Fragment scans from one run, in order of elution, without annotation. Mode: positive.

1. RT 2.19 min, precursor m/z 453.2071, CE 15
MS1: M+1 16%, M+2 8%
Mass, Height [%]
162.897, 3
190.040, 2
217.041, 3
301.363, 2
303.167, 2
306.188, 3
365.357, 2
383.302, 3
393.375, 2
413.256, 2
419.103, 2
436.228, 3
436.389, 3
453.208, 100

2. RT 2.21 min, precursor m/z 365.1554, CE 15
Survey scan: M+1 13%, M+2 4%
Mass, Height [%]
121.085, 18
123.076, 11
167.044, 14
198.126, 16
251.029, 15
260.085, 13
281.087, 16
324.319, 12
324.328, 13
324.985, 17
325.980, 19
326.962, 60
338.177, 27
365.154, 100

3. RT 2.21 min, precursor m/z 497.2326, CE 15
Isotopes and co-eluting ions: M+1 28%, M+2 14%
Mass, Height [%]
176.874, 3
203.059, 1
212.234, 1
233.035, 1
269.128, 1
271.074, 1
280.186, 1
359.086, 1
408.421, 2
424.074, 3
445.060, 1
480.232, 1
493.956, 2
497.233, 100

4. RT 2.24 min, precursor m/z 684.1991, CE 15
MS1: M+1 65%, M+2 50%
Mass, Height [%]
147.066, 24
207.032, 31
221.084, 35
266.999, 26
281.050, 27
324.986, 16
341.017, 100
342.017, 25
343.013, 13
355.069, 44
356.069, 12
429.086, 65
430.083, 17
431.086, 16

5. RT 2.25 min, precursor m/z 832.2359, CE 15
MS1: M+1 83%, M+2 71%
Mass, Height [%]
147.066, 15
207.031, 15
221.085, 37
266.999, 20
281.049, 71
282.050, 17
326.964, 13
341.016, 22
355.068, 100
356.068, 34
357.066, 13
400.983, 9
415.036, 15
832.237, 18

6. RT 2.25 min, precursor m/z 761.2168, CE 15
Mass, Height [%]
147.066, 32
184.076, 33
207.033, 23
208.032, 22
221.085, 39
281.050, 100
282.052, 47
283.049, 65
284.046, 24
341.018, 55
343.015, 43
355.071, 28
357.067, 25
505.107, 24

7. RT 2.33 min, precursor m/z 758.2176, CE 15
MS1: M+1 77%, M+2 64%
Mass, Height [%]
147.066, 25
184.073, 18
221.084, 25
266.999, 16
281.051, 100
282.051, 24
283.048, 15
326.965, 14
341.016, 47
342.016, 17
355.070, 20
429.084, 16
503.104, 15
758.219, 15

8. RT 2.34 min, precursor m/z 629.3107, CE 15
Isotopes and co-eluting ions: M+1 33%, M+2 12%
Mass, Height [%]
166.054, 1
189.130, 1
214.137, 1
255.192, 1
302.151, 1
376.749, 1
404.794, 1
416.136, 1
461.224, 1
465.481, 1
486.780, 1
547.965, 1
579.702, 1
629.310, 100

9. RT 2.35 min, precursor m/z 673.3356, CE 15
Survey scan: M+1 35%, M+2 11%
Mass, Height [%]
184.072, 1
206.839, 2
206.975, 6
261.253, 1
354.700, 1
424.381, 1
471.930, 1
517.394, 1
538.029, 1
571.139, 2
604.374, 1
658.370, 1
660.738, 1
673.338, 100

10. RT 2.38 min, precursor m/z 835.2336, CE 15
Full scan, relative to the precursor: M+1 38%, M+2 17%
Mass, Height [%]
221.084, 81
222.084, 28
223.085, 35
266.997, 33
281.051, 78
282.053, 48
283.049, 29
341.012, 23
341.022, 19
342.017, 28
355.069, 100
356.068, 82
357.067, 91
835.243, 21

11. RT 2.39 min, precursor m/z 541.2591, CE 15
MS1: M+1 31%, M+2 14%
Mass, Height [%]
169.052, 1
201.114, 1
239.098, 1
275.237, 1
340.312, 2
401.409, 2
451.873, 6
451.984, 3
482.025, 2
492.800, 2
508.604, 1
524.972, 2
536.334, 2
541.260, 100

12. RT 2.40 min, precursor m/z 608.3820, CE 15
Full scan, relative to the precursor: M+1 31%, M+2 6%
Mass, Height [%]
147.066, 7
177.112, 10
221.084, 30
265.021, 7
266.997, 25
267.002, 25
281.052, 36
326.966, 13
355.069, 100
356.068, 16
356.076, 11
357.063, 9
400.983, 26
591.352, 9

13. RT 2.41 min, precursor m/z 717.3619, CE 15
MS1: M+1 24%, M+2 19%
Mass, Height [%]
112.897, 2
185.058, 1
242.117, 1
297.283, 2
311.298, 1
456.678, 2
461.132, 2
544.355, 1
590.289, 1
662.244, 1
695.982, 1
696.113, 1
701.922, 2
717.362, 100

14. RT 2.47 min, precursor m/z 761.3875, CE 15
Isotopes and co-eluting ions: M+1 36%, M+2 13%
Mass, Height [%]
147.065, 10
148.068, 3
184.072, 5
207.030, 4
221.084, 5
266.998, 4
281.049, 19
282.050, 8
283.048, 7
284.054, 3
341.016, 8
342.017, 6
343.013, 4
761.389, 100

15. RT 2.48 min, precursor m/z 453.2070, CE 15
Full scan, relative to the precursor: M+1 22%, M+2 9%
Mass, Height [%]
103.054, 2
112.896, 3
114.086, 3
147.116, 2
181.048, 3
202.157, 5
219.115, 3
317.180, 2
326.964, 3
337.723, 2
356.146, 2
435.225, 4
447.304, 2
453.209, 100

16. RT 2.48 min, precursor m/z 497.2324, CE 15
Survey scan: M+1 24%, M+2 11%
Mass, Height [%]
176.879, 2
214.841, 2
227.159, 2
294.193, 3
294.227, 2
336.099, 4
393.067, 2
408.364, 2
408.415, 3
412.287, 2
448.775, 4
469.109, 4
471.292, 3
497.233, 100

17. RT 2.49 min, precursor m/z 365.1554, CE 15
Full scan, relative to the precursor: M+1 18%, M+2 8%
Mass, Height [%]
115.073, 19
122.101, 18
127.111, 14
132.100, 17
187.115, 11
294.938, 14
324.322, 39
324.985, 25
326.963, 22
326.983, 30
347.164, 16
349.019, 12
351.939, 12
365.157, 100

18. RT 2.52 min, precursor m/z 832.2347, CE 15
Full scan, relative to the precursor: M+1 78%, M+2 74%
Mass, Height [%]
147.066, 15
207.032, 20
221.085, 48
266.998, 22
268.002, 12
276.209, 15
281.050, 78
282.052, 15
341.018, 32
355.069, 100
356.065, 17
356.073, 29
357.068, 22
415.034, 14

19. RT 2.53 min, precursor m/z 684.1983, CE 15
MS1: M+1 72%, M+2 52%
Mass, Height [%]
147.065, 22
207.032, 31
221.084, 52
266.999, 26
281.051, 23
324.987, 13
341.017, 100
342.017, 38
343.017, 26
355.068, 38
356.069, 10
429.087, 51
430.086, 21
431.087, 14

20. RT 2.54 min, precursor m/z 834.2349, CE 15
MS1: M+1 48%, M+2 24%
Mass, Height [%]
147.066, 20
221.085, 60
222.085, 37
267.001, 29
281.051, 86
282.051, 54
283.050, 37
342.020, 21
355.070, 100
356.069, 69
357.068, 80
401.976, 20
834.225, 25
834.241, 36

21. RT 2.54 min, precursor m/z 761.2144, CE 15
Mass, Height [%]
147.065, 29
184.074, 33
207.033, 21
222.087, 25
281.051, 100
282.051, 53
283.044, 17
283.050, 41
328.965, 21
341.017, 46
342.019, 25
343.015, 33
357.069, 19
761.207, 20

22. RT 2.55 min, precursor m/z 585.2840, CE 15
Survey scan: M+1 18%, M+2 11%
Mass, Height [%]
167.068, 2
171.152, 1
181.025, 2
350.073, 1
394.258, 1
401.983, 2
413.359, 1
440.114, 2
442.808, 3
505.339, 2
518.943, 1
527.816, 1
570.262, 1
585.285, 100

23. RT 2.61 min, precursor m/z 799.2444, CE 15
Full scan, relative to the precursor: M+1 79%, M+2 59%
Mass, Height [%]
149.135, 37
296.169, 81
311.257, 43
364.795, 37
390.182, 37
409.180, 41
413.369, 46
504.713, 100
511.467, 43
626.828, 40
656.024, 41
739.098, 40
772.633, 39
797.381, 54

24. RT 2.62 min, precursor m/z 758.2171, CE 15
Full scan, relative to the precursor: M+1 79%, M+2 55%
Mass, Height [%]
147.065, 29
184.074, 15
207.032, 20
221.084, 27
266.998, 12
281.051, 100
282.051, 24
326.965, 20
341.017, 49
342.017, 14
355.068, 18
415.032, 13
429.086, 18
758.218, 20

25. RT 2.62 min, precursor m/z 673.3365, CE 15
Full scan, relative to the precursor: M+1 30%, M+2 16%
Mass, Height [%]
147.118, 1
170.951, 1
240.057, 1
247.059, 1
265.131, 1
283.061, 1
360.230, 1
392.175, 1
467.336, 1
481.148, 1
515.156, 1
588.094, 3
637.352, 1
673.336, 100

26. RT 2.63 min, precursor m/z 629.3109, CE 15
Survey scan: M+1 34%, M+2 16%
Mass, Height [%]
112.896, 1
177.112, 2
205.160, 1
292.179, 1
414.960, 2
435.186, 2
453.314, 2
518.957, 1
530.774, 2
541.260, 2
553.165, 2
598.668, 2
612.320, 2
629.310, 100

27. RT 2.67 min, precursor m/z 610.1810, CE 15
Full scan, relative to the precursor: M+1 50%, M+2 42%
Mass, Height [%]
147.065, 27
221.084, 39
222.084, 19
266.998, 81
268.000, 28
281.050, 44
282.050, 21
355.068, 100
356.070, 41
357.066, 27
400.983, 37
401.978, 9
401.988, 9
610.176, 14

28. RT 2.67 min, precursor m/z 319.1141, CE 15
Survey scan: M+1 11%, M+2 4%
Mass, Height [%]
160.092, 6
203.155, 5
207.032, 12
248.990, 9
265.024, 8
266.996, 6
280.935, 100
281.049, 24
281.057, 9
294.061, 5
303.137, 8
303.323, 5
304.137, 6
319.114, 23

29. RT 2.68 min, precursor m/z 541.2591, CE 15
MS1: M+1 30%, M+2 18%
Mass, Height [%]
105.068, 2
244.256, 1
249.109, 1
283.111, 1
285.936, 1
305.290, 1
333.351, 1
343.358, 1
383.755, 1
467.742, 1
487.935, 2
502.726, 1
528.927, 1
541.259, 100

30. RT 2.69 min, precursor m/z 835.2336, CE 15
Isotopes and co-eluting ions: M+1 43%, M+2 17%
Mass, Height [%]
147.067, 30
221.085, 43
222.085, 22
267.998, 21
269.001, 26
281.047, 52
281.053, 49
282.050, 52
341.014, 25
343.017, 22
355.070, 100
356.069, 66
357.068, 58
358.068, 24

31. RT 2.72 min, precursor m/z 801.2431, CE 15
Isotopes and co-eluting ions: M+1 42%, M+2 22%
Mass, Height [%]
202.922, 54
220.771, 58
317.735, 62
346.381, 77
416.077, 74
591.705, 61
617.289, 100
674.683, 82
710.872, 54
731.213, 55
737.886, 65
749.030, 69
763.055, 54
764.429, 57

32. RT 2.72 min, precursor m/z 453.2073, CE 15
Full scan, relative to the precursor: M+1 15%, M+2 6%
Mass, Height [%]
118.086, 2
186.864, 3
190.180, 3
234.024, 3
275.117, 2
297.962, 4
316.370, 3
322.259, 2
339.094, 3
413.267, 2
419.734, 2
430.255, 2
437.225, 4
453.206, 100

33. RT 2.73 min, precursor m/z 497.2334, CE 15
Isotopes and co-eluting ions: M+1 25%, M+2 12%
Mass, Height [%]
112.897, 3
146.094, 4
149.133, 3
154.077, 2
188.012, 3
199.144, 2
207.106, 4
284.170, 3
325.167, 3
439.692, 3
449.957, 4
478.499, 3
494.241, 2
497.232, 100

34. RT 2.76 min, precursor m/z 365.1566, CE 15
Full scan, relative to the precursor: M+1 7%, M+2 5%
Mass, Height [%]
103.021, 22
163.074, 13
165.042, 16
240.267, 18
247.179, 20
288.082, 18
308.184, 22
312.209, 19
324.986, 70
325.987, 30
326.962, 47
327.966, 19
337.156, 24
365.155, 100

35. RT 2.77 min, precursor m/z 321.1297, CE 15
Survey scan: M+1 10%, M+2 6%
Mass, Height [%]
127.087, 40
133.042, 36
177.193, 27
205.132, 30
212.105, 41
248.987, 86
250.971, 34
265.017, 47
281.051, 100
282.054, 87
282.062, 30
283.050, 26
302.193, 29
306.189, 76

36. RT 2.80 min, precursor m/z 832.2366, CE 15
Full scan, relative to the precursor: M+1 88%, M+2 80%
Mass, Height [%]
147.065, 13
207.031, 15
221.084, 48
266.999, 26
281.050, 59
282.051, 18
283.049, 10
326.965, 8
341.017, 23
355.068, 100
356.069, 31
415.034, 19
429.087, 10
832.238, 13

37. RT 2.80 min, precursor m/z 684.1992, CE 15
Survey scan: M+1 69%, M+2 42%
Mass, Height [%]
147.066, 22
207.033, 30
221.084, 39
267.000, 25
281.051, 35
324.985, 12
341.017, 100
342.016, 43
343.015, 15
355.070, 34
356.071, 14
429.087, 39
431.084, 16
684.200, 22

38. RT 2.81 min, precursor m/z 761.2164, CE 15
Mass, Height [%]
147.065, 28
148.065, 18
207.033, 17
209.030, 19
221.081, 30
281.052, 100
282.052, 48
283.047, 99
284.052, 16
326.962, 18
341.016, 34
342.017, 19
343.013, 32
761.218, 19

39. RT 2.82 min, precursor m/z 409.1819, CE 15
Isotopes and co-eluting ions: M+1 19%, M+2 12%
Mass, Height [%]
157.098, 4
182.073, 4
196.094, 4
197.132, 3
244.053, 3
267.161, 4
304.248, 4
321.259, 5
328.083, 3
341.797, 3
353.194, 4
384.301, 3
399.805, 5
409.178, 100

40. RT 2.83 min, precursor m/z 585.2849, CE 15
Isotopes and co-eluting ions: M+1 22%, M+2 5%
Mass, Height [%]
114.894, 1
133.090, 1
155.082, 1
163.128, 2
168.077, 1
255.190, 1
372.222, 1
462.115, 1
495.794, 2
504.153, 2
511.113, 2
562.009, 2
571.422, 2
585.286, 100

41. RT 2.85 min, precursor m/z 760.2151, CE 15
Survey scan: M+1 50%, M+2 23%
Mass, Height [%]
147.065, 25
207.033, 26
221.084, 31
266.999, 18
281.050, 100
282.052, 53
283.049, 44
328.961, 18
341.017, 31
342.016, 25
343.013, 25
430.087, 21
555.922, 24
760.215, 30

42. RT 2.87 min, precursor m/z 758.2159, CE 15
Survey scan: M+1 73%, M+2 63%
Mass, Height [%]
147.066, 29
207.033, 19
221.084, 25
281.050, 100
282.050, 30
283.048, 12
326.965, 18
341.017, 41
342.015, 19
355.069, 21
415.035, 15
429.088, 14
503.106, 13
758.214, 11

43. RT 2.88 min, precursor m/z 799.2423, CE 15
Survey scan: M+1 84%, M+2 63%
Mass, Height [%]
108.976, 50
283.263, 100
299.169, 43
311.076, 43
311.743, 58
341.338, 55
444.224, 69
473.343, 79
494.532, 55
525.468, 56
557.517, 56
587.256, 43
688.940, 78
692.431, 96

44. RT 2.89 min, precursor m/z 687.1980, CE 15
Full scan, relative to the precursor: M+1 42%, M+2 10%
Mass, Height [%]
207.031, 51
208.033, 32
209.029, 31
221.082, 50
267.997, 38
268.998, 46
281.051, 31
341.017, 65
342.016, 60
343.013, 100
344.016, 53
357.070, 29
431.085, 96
432.089, 28

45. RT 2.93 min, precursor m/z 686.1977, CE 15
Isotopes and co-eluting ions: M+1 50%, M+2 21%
Mass, Height [%]
207.032, 37
221.082, 43
281.049, 51
341.015, 100
342.017, 79
343.009, 54
343.017, 44
355.069, 34
356.068, 33
357.068, 47
429.088, 36
430.087, 74
431.083, 61
686.201, 36

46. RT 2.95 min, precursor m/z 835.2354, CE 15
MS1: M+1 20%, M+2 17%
Mass, Height [%]
221.081, 31
223.080, 40
266.999, 46
281.051, 52
282.051, 41
283.046, 59
283.053, 27
341.020, 21
343.014, 22
355.068, 100
356.071, 39
357.066, 88
358.067, 32
835.231, 54

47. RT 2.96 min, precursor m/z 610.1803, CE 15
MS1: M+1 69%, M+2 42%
Mass, Height [%]
147.065, 15
221.084, 39
222.085, 10
266.998, 64
267.996, 18
268.995, 21
281.051, 47
282.051, 14
326.969, 8
355.069, 100
356.069, 36
357.063, 12
384.953, 9
400.981, 31

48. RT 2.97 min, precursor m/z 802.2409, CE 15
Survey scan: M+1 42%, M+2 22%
Mass, Height [%]
101.059, 53
146.983, 40
184.069, 65
281.057, 54
322.250, 37
350.249, 63
525.707, 38
543.748, 70
550.690, 61
570.670, 41
615.055, 56
674.714, 100
710.946, 42
746.783, 72

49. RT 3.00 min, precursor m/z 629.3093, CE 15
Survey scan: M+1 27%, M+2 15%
Mass, Height [%]
132.070, 2
135.116, 2
267.003, 2
281.054, 2
358.229, 2
386.337, 2
411.352, 2
472.337, 2
483.667, 2
523.418, 2
526.217, 2
572.493, 2
592.090, 3
629.309, 100

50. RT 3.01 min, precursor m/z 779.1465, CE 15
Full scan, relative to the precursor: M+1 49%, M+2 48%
Mass, Height [%]
109.904, 6
176.877, 7
198.111, 8
350.364, 19
523.464, 10
523.474, 12
537.770, 6
576.816, 7
584.394, 6
599.732, 6
657.815, 7
687.856, 10
755.054, 8
779.145, 100

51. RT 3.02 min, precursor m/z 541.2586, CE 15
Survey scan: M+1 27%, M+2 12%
Mass, Height [%]
105.073, 4
158.149, 2
179.086, 3
202.107, 3
238.217, 4
327.174, 2
355.280, 2
366.679, 2
378.394, 4
467.059, 4
478.133, 5
509.256, 2
519.836, 7
541.257, 100

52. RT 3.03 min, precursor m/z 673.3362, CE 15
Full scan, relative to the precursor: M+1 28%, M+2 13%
Mass, Height [%]
112.050, 3
157.050, 2
244.789, 1
282.281, 2
288.829, 1
321.245, 2
328.759, 2
368.343, 2
394.857, 2
396.933, 2
432.131, 1
528.601, 1
656.387, 2
673.336, 100

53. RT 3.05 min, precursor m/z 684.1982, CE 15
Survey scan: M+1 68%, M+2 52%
Mass, Height [%]
147.065, 16
207.032, 45
221.083, 38
266.999, 23
281.050, 29
324.987, 14
341.017, 100
342.017, 26
343.014, 18
355.068, 40
400.984, 15
429.087, 51
430.088, 19
431.086, 17

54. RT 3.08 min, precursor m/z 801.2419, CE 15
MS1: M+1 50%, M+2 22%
Mass, Height [%]
112.896, 40
184.073, 100
185.157, 48
221.078, 46
267.961, 53
283.050, 50
300.072, 41
419.371, 56
506.167, 47
611.308, 73
627.375, 66
740.405, 47
774.645, 64
784.794, 46

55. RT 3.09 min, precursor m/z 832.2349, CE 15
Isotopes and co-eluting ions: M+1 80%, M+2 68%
Mass, Height [%]
207.032, 15
221.084, 33
266.999, 34
281.050, 63
282.050, 9
283.049, 9
326.964, 9
341.016, 25
355.069, 100
356.069, 28
357.066, 14
400.983, 10
415.033, 19
832.246, 12

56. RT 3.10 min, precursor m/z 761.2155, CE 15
Mass, Height [%]
147.065, 56
149.043, 38
207.033, 60
221.084, 54
223.081, 47
281.046, 46
281.053, 50
282.049, 58
283.047, 100
341.018, 76
342.014, 48
343.012, 55
504.106, 43
761.220, 39

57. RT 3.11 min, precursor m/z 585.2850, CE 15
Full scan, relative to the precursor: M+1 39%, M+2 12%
Mass, Height [%]
385.997, 3
388.198, 2
399.034, 3
402.210, 3
410.023, 3
425.140, 2
428.246, 3
475.235, 2
501.154, 4
527.245, 4
550.230, 4
556.509, 2
557.930, 2
585.284, 100

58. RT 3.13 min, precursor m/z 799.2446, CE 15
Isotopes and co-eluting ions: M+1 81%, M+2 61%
Mass, Height [%]
132.852, 10
142.967, 9
234.148, 9
249.894, 14
457.363, 10
460.294, 11
581.822, 100
583.361, 10
659.914, 12
666.833, 18
668.033, 10
686.801, 11
786.126, 9
791.063, 16

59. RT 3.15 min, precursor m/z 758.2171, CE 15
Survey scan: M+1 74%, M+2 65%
Mass, Height [%]
147.066, 22
207.032, 20
221.084, 30
266.999, 16
281.050, 100
282.052, 29
283.046, 12
326.966, 14
341.017, 34
342.016, 16
355.067, 16
415.033, 16
429.085, 13
758.212, 13

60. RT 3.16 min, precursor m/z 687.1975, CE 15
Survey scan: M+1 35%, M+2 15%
Mass, Height [%]
147.064, 45
207.030, 43
221.084, 43
223.082, 42
268.999, 53
283.048, 46
341.016, 74
342.015, 86
343.011, 49
343.017, 91
344.020, 42
431.082, 100
431.091, 46
432.089, 65

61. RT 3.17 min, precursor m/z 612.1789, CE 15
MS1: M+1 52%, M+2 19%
Mass, Height [%]
221.083, 100
222.084, 71
223.082, 55
266.996, 90
267.003, 62
267.999, 84
268.983, 46
283.049, 98
355.067, 79
356.061, 48
356.068, 67
357.062, 54
358.063, 73
417.034, 58

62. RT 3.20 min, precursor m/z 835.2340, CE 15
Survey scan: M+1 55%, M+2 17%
Mass, Height [%]
207.032, 32
221.085, 28
222.085, 47
223.081, 41
266.998, 43
281.048, 94
282.052, 61
341.017, 27
342.015, 30
343.015, 61
355.068, 78
356.067, 100
357.066, 81
835.233, 60

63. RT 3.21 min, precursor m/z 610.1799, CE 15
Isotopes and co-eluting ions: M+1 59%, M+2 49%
Mass, Height [%]
221.082, 32
266.999, 55
267.996, 14
268.003, 9
268.997, 10
281.050, 34
282.049, 9
326.965, 9
355.069, 100
356.064, 11
356.070, 23
357.066, 12
357.076, 9
415.035, 9

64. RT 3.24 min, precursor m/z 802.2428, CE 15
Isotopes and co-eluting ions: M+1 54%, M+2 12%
Mass, Height [%]
145.103, 68
217.190, 37
244.791, 49
324.712, 40
335.266, 39
339.291, 51
382.895, 39
420.813, 48
474.687, 49
510.553, 48
626.456, 53
715.338, 41
719.290, 51
774.658, 100

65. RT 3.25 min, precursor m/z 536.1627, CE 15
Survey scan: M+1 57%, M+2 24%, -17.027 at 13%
Mass, Height [%]
147.066, 31
207.033, 15
265.017, 13
281.050, 100
282.049, 30
299.058, 13
326.959, 16
326.969, 13
327.963, 13
341.020, 9
416.042, 8
417.033, 16
418.025, 16
504.106, 10

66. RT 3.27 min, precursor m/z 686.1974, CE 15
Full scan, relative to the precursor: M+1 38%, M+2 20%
Mass, Height [%]
147.065, 46
207.032, 68
209.031, 32
221.082, 32
221.088, 33
341.017, 100
342.017, 98
343.010, 39
343.017, 42
356.069, 42
429.080, 31
430.091, 49
431.079, 51
431.087, 65

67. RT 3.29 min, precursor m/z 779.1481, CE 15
Mass, Height [%]
111.118, 8
112.895, 16
146.829, 8
184.079, 9
367.101, 10
394.731, 8
509.450, 10
520.906, 13
521.460, 9
527.312, 9
544.537, 8
572.834, 11
680.164, 8
779.146, 100

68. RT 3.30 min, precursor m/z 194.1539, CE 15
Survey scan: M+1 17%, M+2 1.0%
Mass, Height [%]
104.967, 52
109.074, 36
119.088, 39
131.073, 88
135.014, 34
135.044, 36
147.069, 55
161.908, 38
164.061, 54
168.085, 66
178.123, 77
194.157, 100

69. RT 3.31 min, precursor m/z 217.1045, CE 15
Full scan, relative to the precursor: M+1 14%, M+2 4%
Mass, Height [%]
132.083, 29
133.088, 71
135.043, 68
148.112, 88
150.073, 49
163.032, 37
166.063, 100
170.097, 41
178.087, 49
178.999, 29
190.123, 36
202.076, 58
217.105, 25

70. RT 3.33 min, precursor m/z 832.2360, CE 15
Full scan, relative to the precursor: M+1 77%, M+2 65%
Mass, Height [%]
147.066, 18
207.032, 17
221.085, 47
222.086, 13
266.999, 19
281.051, 78
282.055, 11
341.017, 21
355.069, 100
356.070, 32
357.070, 9
400.982, 10
415.036, 16
429.090, 11

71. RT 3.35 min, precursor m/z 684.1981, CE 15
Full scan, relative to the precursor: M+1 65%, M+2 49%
Mass, Height [%]
147.066, 19
207.033, 21
221.083, 33
221.087, 11
266.999, 25
281.051, 26
341.017, 100
342.017, 34
355.067, 32
356.068, 11
400.982, 13
429.087, 44
430.087, 25
431.086, 10

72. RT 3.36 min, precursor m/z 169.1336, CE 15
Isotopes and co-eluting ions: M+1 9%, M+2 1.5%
Mass, Height [%]
128.829, 76
133.009, 85
135.080, 100
154.064, 63
156.084, 71

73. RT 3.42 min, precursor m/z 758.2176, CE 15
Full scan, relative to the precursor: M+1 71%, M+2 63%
Mass, Height [%]
147.066, 27
207.032, 17
221.084, 31
281.051, 100
282.052, 27
283.048, 15
341.016, 50
342.017, 15
355.069, 17
415.035, 14
429.086, 12
430.087, 13
503.107, 16
758.217, 18

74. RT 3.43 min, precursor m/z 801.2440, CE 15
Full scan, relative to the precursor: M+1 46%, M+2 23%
Mass, Height [%]
136.834, 77
162.173, 47
184.072, 47
211.858, 47
249.011, 94
283.792, 70
529.733, 47
552.295, 72
578.392, 45
592.320, 48
654.480, 63
666.287, 100
715.950, 78
744.496, 45

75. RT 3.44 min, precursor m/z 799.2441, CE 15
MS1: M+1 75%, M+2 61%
Mass, Height [%]
373.916, 46
415.142, 74
468.783, 53
498.385, 50
499.297, 49
524.477, 59
544.715, 54
576.697, 54
595.393, 63
612.198, 100
614.349, 46
702.413, 80
741.064, 66
772.633, 91

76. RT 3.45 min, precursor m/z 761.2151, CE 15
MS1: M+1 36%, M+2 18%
Mass, Height [%]
207.033, 40
221.084, 54
223.083, 29
281.049, 67
282.051, 100
282.058, 27
283.049, 98
284.051, 40
328.964, 48
341.018, 67
342.018, 65
343.020, 37
357.063, 27
761.219, 40

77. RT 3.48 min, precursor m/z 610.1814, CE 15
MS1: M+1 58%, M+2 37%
Mass, Height [%]
147.066, 30
221.086, 81
250.971, 20
266.998, 100
268.003, 14
281.052, 67
282.053, 22
326.963, 14
355.067, 99
356.069, 35
357.066, 32
357.074, 15
400.981, 68
402.988, 16

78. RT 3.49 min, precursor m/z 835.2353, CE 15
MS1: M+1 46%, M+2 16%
Mass, Height [%]
221.085, 83
222.085, 35
266.996, 40
268.999, 58
281.049, 75
281.057, 36
282.051, 48
283.047, 50
342.016, 45
355.068, 100
356.071, 96
357.063, 47
357.072, 40
358.066, 88

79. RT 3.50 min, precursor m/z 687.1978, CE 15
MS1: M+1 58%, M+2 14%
Mass, Height [%]
147.065, 25
207.032, 31
221.083, 24
223.080, 24
282.050, 30
341.016, 48
342.018, 64
343.013, 100
344.022, 28
355.067, 32
401.984, 25
430.089, 32
431.085, 55
432.084, 31

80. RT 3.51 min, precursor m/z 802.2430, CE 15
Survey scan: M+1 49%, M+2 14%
Mass, Height [%]
145.099, 62
176.876, 89
210.134, 96
267.000, 49
278.305, 53
339.292, 49
353.306, 71
360.848, 73
545.436, 62
561.167, 100
608.680, 58
617.165, 78
643.529, 71
786.780, 84

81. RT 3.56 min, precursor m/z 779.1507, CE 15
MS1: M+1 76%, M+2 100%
Mass, Height [%]
114.893, 16
187.124, 7
340.310, 8
370.115, 10
506.389, 6
526.623, 6
592.585, 11
605.191, 6
605.518, 7
663.894, 9
712.473, 8
733.417, 8
779.146, 100
779.158, 46

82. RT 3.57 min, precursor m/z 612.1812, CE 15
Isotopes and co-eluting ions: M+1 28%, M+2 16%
Mass, Height [%]
221.087, 19
266.996, 51
268.998, 34
281.050, 42
282.050, 20
283.045, 28
285.010, 19
326.966, 17
355.070, 100
356.069, 40
357.065, 41
357.075, 14
388.910, 20
402.979, 30

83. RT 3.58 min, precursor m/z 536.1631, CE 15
Mass, Height [%]
147.065, 43
151.041, 22
207.030, 18
221.078, 14
221.086, 14
281.050, 100
281.056, 54
282.052, 30
282.282, 16
283.044, 26
299.059, 15
326.959, 14
326.967, 43
327.966, 20

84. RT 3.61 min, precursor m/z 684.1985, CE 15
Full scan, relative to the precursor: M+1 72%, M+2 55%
Mass, Height [%]
147.066, 22
207.032, 33
221.084, 45
266.998, 30
281.050, 23
341.016, 100
342.017, 29
343.016, 17
355.068, 39
356.068, 15
429.087, 55
430.087, 17
431.086, 16
684.197, 16

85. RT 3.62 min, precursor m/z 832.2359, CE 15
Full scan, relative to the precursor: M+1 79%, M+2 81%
Mass, Height [%]
147.066, 14
207.032, 17
221.084, 33
266.999, 22
281.051, 68
282.050, 18
326.963, 11
341.016, 15
355.069, 100
356.068, 37
357.067, 20
415.036, 16
429.089, 13
832.234, 20

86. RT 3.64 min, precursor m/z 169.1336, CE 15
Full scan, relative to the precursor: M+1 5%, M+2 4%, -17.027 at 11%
Mass, Height [%]
108.045, 100
131.062, 87
150.065, 67
153.000, 54
154.073, 85
155.034, 59
169.135, 97

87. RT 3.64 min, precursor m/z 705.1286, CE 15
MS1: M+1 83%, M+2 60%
Mass, Height [%]
176.878, 17
199.150, 12
357.065, 10
364.130, 11
554.677, 10
565.192, 24
586.980, 10
614.965, 15
672.614, 12
677.366, 10
685.416, 11
686.278, 10
705.119, 65
705.133, 100

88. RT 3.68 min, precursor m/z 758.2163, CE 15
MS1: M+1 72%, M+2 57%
Mass, Height [%]
147.066, 17
207.033, 16
221.084, 34
267.000, 13
281.050, 100
282.049, 24
283.047, 18
326.966, 19
341.018, 46
343.013, 12
355.067, 14
415.035, 11
429.088, 13
503.101, 13

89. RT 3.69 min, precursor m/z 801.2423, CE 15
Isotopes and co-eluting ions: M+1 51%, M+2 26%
Mass, Height [%]
223.084, 68
274.221, 58
376.676, 61
518.571, 70
555.473, 70
559.457, 63
627.490, 93
662.524, 89
667.238, 100
668.540, 67
723.365, 67
725.465, 60
776.570, 65
793.894, 81

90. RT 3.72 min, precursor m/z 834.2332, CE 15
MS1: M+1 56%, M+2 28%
Mass, Height [%]
207.034, 15
221.084, 64
222.084, 16
266.995, 17
268.000, 17
281.050, 75
282.050, 28
283.047, 17
341.013, 19
342.017, 17
355.068, 100
356.071, 65
357.065, 56
834.226, 28

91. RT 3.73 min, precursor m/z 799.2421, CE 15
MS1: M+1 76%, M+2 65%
Mass, Height [%]
103.078, 41
112.896, 39
174.184, 53
184.072, 86
192.078, 100
278.757, 39
341.022, 54
354.325, 40
406.988, 63
493.692, 56
538.500, 48
712.916, 37
721.482, 39
725.765, 38

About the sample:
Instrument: Waters SYNAPT G2-S
